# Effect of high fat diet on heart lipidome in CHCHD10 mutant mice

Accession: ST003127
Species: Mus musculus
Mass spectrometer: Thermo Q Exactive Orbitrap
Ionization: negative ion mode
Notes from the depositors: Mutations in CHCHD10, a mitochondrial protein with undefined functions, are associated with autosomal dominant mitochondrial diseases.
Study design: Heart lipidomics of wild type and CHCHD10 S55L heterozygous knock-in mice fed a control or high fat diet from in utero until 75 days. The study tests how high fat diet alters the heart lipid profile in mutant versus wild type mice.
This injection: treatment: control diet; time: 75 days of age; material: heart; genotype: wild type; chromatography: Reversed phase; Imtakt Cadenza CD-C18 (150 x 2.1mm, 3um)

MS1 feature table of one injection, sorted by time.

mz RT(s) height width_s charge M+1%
473.307 474 7.6e4 7 1 29
265.148 474 7.5e4 9 - -
650.950 474 7.4e4 18 1 45
221.155 474 7.1e4 12 - -
655.474 474 7.0e4 5 - -
504.114 474 6.5e4 7 - -
489.118 474 5.6e4 7 - -
960.489 474 5.5e4 8 1 45
475.164 475 1.9e5 10 1 27
457.191 475 1.7e5 8 1 32
412.211 475 1.3e5 8 1 18
505.113 475 1.3e5 7 1 22
395.220 475 1.2e5 8 1 26
463.209 475 1.1e5 8 1 26
411.210 475 1.1e5 7 - -
757.399 475 1.0e5 7 1 52
525.178 475 9.5e4 8 1 28
502.114 475 9.4e4 8 - -
582.154 475 8.2e4 10 - -
499.115 475 7.5e4 8 - -
488.075 475 7.5e4 10 - -
473.283 475 7.0e4 10 1 33
473.163 475 7.0e4 7 - -
518.161 475 7.0e4 10 1 27
367.264 475 6.8e4 12 - -
685.246 475 6.7e4 20 - -
501.113 475 5.9e4 7 - -
363.210 475 5.8e4 6 - -
704.338 475 5.7e4 21 1 44
441.214 476 7.2e4 7 1 35
490.072 476 6.6e4 8 - -
738.397 476 6.4e4 6 - -
543.151 476 6.0e4 8 1 35
582.378 477 1.2e5 12 1 34
446.132 477 1.0e5 10 - -
494.326 481 1.6e5 10 1 26
623.351 481 9.1e4 10 1 31
552.368 482 2.7e5 9 1 28
717.355 483 1.5e5 11 1 40
734.346 483 6.5e4 12 1 39
1019.508 487 5.9e4 10 1 51
576.334 492 1.2e5 17 1 28
582.379 496 4.5e5 11 1 32
554.384 498 1.1e5 10 1 31
494.326 499 1.4e5 11 1 26
602.349 501 5.4e5 11 1 36
946.351 501 3.6e5 10 1 54
575.330 501 2.2e5 10 - -
675.383 501 1.8e5 12 1 43
585.358 501 1.4e5 8 1 30
494.162 501 1.1e5 10 1 27
577.326 501 8.8e4 8 1 32
539.353 501 7.9e4 8 1 26
473.283 501 7.8e4 14 1 33
490.167 502 2.7e5 11 1 35
451.164 502 2.6e5 11 1 24
709.400 502 2.0e5 8 1 44
433.191 502 1.7e5 10 1 24
929.361 502 1.2e5 10 1 68
481.114 502 1.2e5 10 1 21
388.212 502 1.2e5 10 1 22
422.133 502 9.5e4 8 1 28
519.151 502 9.1e4 11 1 30
558.154 502 8.8e4 11 1 36
265.148 502 8.7e4 14 - -
464.075 502 8.7e4 8 1 23
919.332 502 8.1e4 10 1 79
417.214 502 7.8e4 11 1 36
752.397 502 7.6e4 8 1 73
501.179 502 7.4e4 8 1 25
403.159 503 1.4e5 7 1 22
478.114 503 9.9e4 8 - -
387.211 503 9.2e4 11 - -
479.113 503 8.3e4 10 - -
475.115 503 7.8e4 8 1 24
508.213 503 7.6e4 8 1 30
480.115 503 6.3e4 8 - -
634.882 503 6.2e4 16 - -
449.164 504 7.8e4 10 - -
477.305 505 7.4e4 10 1 37
921.492 506 8.1e4 7 - -
652.263 506 6.1e4 8 - -
668.279 508 1.6e5 10 1 26
522.274 508 1.5e5 10 1 31
562.293 508 1.4e5 10 1 33
594.274 508 1.3e5 10 1 26
548.277 508 1.2e5 10 - -
616.264 508 6.9e4 10 - -
628.365 508 5.7e4 19 1 43
549.293 509 4.8e5 10 1 24
600.291 509 4.1e5 10 1 29
654.381 509 1.9e5 8 1 32
584.275 509 1.5e5 8 1 26
929.638 509 1.5e5 8 1 61
951.620 509 1.3e5 7 1 61
617.282 509 1.1e5 11 1 28
662.261 509 8.4e4 10 1 34
627.361 509 6.4e4 8 - -
526.412 509 5.9e4 8 - -
311.296 509 5.9e4 11 - -
